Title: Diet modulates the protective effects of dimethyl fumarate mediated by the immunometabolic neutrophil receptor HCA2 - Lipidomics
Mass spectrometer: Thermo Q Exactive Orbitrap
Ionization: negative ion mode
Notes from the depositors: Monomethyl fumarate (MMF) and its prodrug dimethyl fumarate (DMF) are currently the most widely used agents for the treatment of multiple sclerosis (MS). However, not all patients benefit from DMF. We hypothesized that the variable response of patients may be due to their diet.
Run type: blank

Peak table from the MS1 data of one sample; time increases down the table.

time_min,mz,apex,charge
11.24,472.834,4.3e4,-
11.94,472.834,4.5e4,-
11.94,540.821,4.3e4,-
11.94,498.784,4.2e4,-
11.94,512.800,3.6e4,-
11.94,336.859,3.0e4,-
12.44,650.869,3.6e4,-
13.08,336.859,3.9e4,-
13.08,554.837,3.1e4,-
13.82,486.850,3.0e4,-
13.84,472.834,3.9e4,-
13.84,608.810,3.0e4,-
14.59,498.786,3.2e4,-
14.59,512.801,3.2e4,-
14.74,336.859,3.1e4,-
15.06,472.834,3.8e4,-
15.29,512.801,2.9e4,-
15.67,527.449,3.3e4,1
16.69,512.801,3.7e4,-
17.10,676.398,6.0e4,-
17.10,686.427,4.9e4,1
17.10,658.396,4.2e4,1
17.10,648.367,3.9e4,1
17.10,704.430,3.5e4,-
18.06,598.855,9.1e4,-
18.06,734.830,7.1e4,-
18.09,676.798,3.0e4,-
18.16,394.891,6.1e4,-
18.16,612.870,6.0e4,-
18.16,408.907,3.8e4,-
18.18,666.843,8.5e4,-
18.18,472.835,3.2e4,-
18.25,680.858,5.9e4,1
18.25,748.846,5.1e4,-
18.25,530.867,4.8e4,-
18.25,544.883,3.6e4,-
18.29,802.818,5.4e4,-
18.95,676.398,9.0e4,1
18.95,686.426,8.4e4,1
18.95,648.366,7.8e4,1
18.95,658.395,6.0e4,1
19.21,1108.894,3.3e4,1
19.23,870.806,4.1e4,-
19.30,884.821,3.5e4,-
19.34,816.833,4.2e4,-
19.52,762.855,3.6e4,-
19.86,1164.957,5.2e4,-
19.95,694.867,3.1e4,-
20.04,1136.926,5.0e4,-
20.04,1165.956,4.8e4,-
20.08,1126.897,4.7e4,1
20.13,1137.928,5.1e4,-
20.15,1154.929,4.3e4,-
20.33,830.843,3.6e4,-
20.42,593.589,3.4e4,1
20.48,821.499,3.1e4,-
20.57,1221.018,5.1e4,-
20.57,1155.932,3.7e4,1
20.63,630.887,5.9e4,-
20.70,1192.988,5.2e4,1
20.70,1183.963,4.5e4,-
20.70,705.432,3.3e4,-
20.84,704.429,7.2e4,-
20.84,714.457,6.5e4,-
20.84,694.400,3.3e4,-
20.98,742.489,5.1e4,-
20.98,1249.049,4.0e4,1
20.98,1222.021,3.7e4,-
20.98,770.521,3.1e4,-
20.98,1184.962,3.1e4,-
21.00,1182.961,4.7e4,-
21.00,1210.992,4.1e4,1
21.00,621.620,3.2e4,1
21.13,732.460,6.5e4,1
21.13,1239.022,4.2e4,1
21.13,326.188,3.0e4,-
21.15,1277.082,3.4e4,1
21.21,1241.024,3.3e4,1
21.21,1267.055,3.2e4,-
21.27,649.652,3.2e4,1
21.30,1296.088,3.0e4,-
21.41,311.169,8.7e4,-
21.51,339.200,9.0e4,-
21.54,527.872,2.9e4,-
21.56,760.491,3.7e4,1
21.67,361.163,1.9e5,-
21.67,677.683,3.0e4,-
21.70,325.184,1.4e5,-
21.72,378.154,4.2e4,-
21.76,293.176,6.5e4,1
21.79,636.829,4.2e4,-
21.83,788.523,2.9e4,-
21.87,1334.147,3.1e4,-
21.87,638.826,3.1e4,-
21.92,1361.174,3.1e4,-
21.92,1268.058,3.1e4,-
21.94,1295.087,3.8e4,-
21.94,568.841,3.7e4,-
21.94,1333.144,3.5e4,-
21.94,663.848,3.4e4,-
21.94,1324.120,3.4e4,-
21.94,1305.113,3.1e4,-
22.14,704.817,4.8e4,-
22.23,844.585,3.7e4,-
22.23,1297.086,3.3e4,-
22.23,1380.182,3.1e4,-
22.23,816.554,2.9e4,-
22.28,362.167,4.6e4,-
22.28,840.792,3.7e4,-
22.30,537.901,9.3e4,-
22.32,311.202,4.6e4,-
22.32,772.805,4.2e4,-
22.34,565.126,8.8e4,-
22.54,429.151,6.0e4,-
22.59,595.860,3.7e4,-
22.59,935.799,3.5e4,-
22.59,824.822,3.0e4,-
22.61,706.814,3.7e4,-
22.64,908.780,3.5e4,-
22.66,510.882,1.5e5,-
22.75,784.830,7.6e4,-
22.77,580.867,8.6e4,-
22.77,459.327,5.7e4,-
22.79,673.876,1.1e5,-
22.79,834.848,5.0e4,-
22.79,910.776,2.8e4,-
22.84,869.849,2.8e4,-
22.86,946.838,4.4e4,-
22.88,934.822,4.9e4,-
22.93,1326.733,2.9e4,-
22.98,497.139,8.5e4,-
22.98,991.810,2.9e4,-
22.98,1106.802,2.8e4,1
23.00,796.848,1.1e5,-
23.00,780.878,4.2e4,-
23.00,1217.777,3.0e4,-
23.02,766.861,5.5e4,-
23.02,742.874,3.7e4,-
23.04,687.892,4.7e4,-
23.07,1134.794,4.2e4,-
23.07,594.882,3.7e4,-
23.07,712.890,3.7e4,-
23.07,469.913,3.5e4,-
23.07,1201.791,3.4e4,-
23.09,524.897,5.5e4,-
23.09,753.853,4.5e4,-
23.09,971.832,3.4e4,-
23.11,866.834,4.7e4,-
23.11,783.835,3.6e4,-
23.11,774.801,3.0e4,-
23.14,716.842,8.5e4,-
23.14,1305.111,2.9e4,-
23.18,837.077,8.7e4,-
23.21,660.873,1.1e5,-
23.21,633.114,8.2e4,-
23.21,809.851,8.2e4,-
23.21,760.862,4.3e4,-
23.21,824.821,3.3e4,-
23.23,851.823,3.4e4,-
23.27,1202.784,3.4e4,-
23.30,782.832,2.1e5,-
23.30,1163.805,3.2e4,-
23.32,731.835,3.7e4,-
23.34,578.870,2.3e5,-
23.34,769.089,7.0e4,1
23.34,619.904,4.9e4,-
23.34,908.860,4.6e4,-
23.34,1112.820,3.4e4,-
23.34,966.818,3.2e4,-
23.34,1070.796,2.9e4,-
23.34,1180.808,2.9e4,-
23.37,987.798,3.5e4,-
23.37,1418.238,3.2e4,-
23.37,976.766,3.2e4,-
23.37,1106.802,2.9e4,-
23.39,1326.732,3.8e4,-
23.39,648.366,3.4e4,-
23.46,592.885,9.0e4,-
23.48,976.847,4.7e4,-
23.48,628.891,3.6e4,-
23.48,662.871,3.4e4,-
23.48,699.480,2.8e4,-
23.51,741.864,1.1e5,-
23.51,442.894,4.0e4,-
23.51,1237.774,3.0e4,-
23.51,1055.787,2.9e4,-
23.53,698.874,6.6e4,-
23.53,902.838,4.9e4,-
23.53,1014.825,4.0e4,-
23.55,964.824,5.1e4,-
23.55,896.837,4.2e4,-
23.55,1218.783,3.6e4,-
23.55,1486.751,3.4e4,-
23.55,1168.786,3.1e4,-
23.60,1081.802,5.0e4,-
23.60,916.853,4.1e4,-
23.60,1052.829,3.1e4,-
23.60,1038.815,3.0e4,-
23.60,957.816,2.9e4,-
23.60,1182.799,2.8e4,-
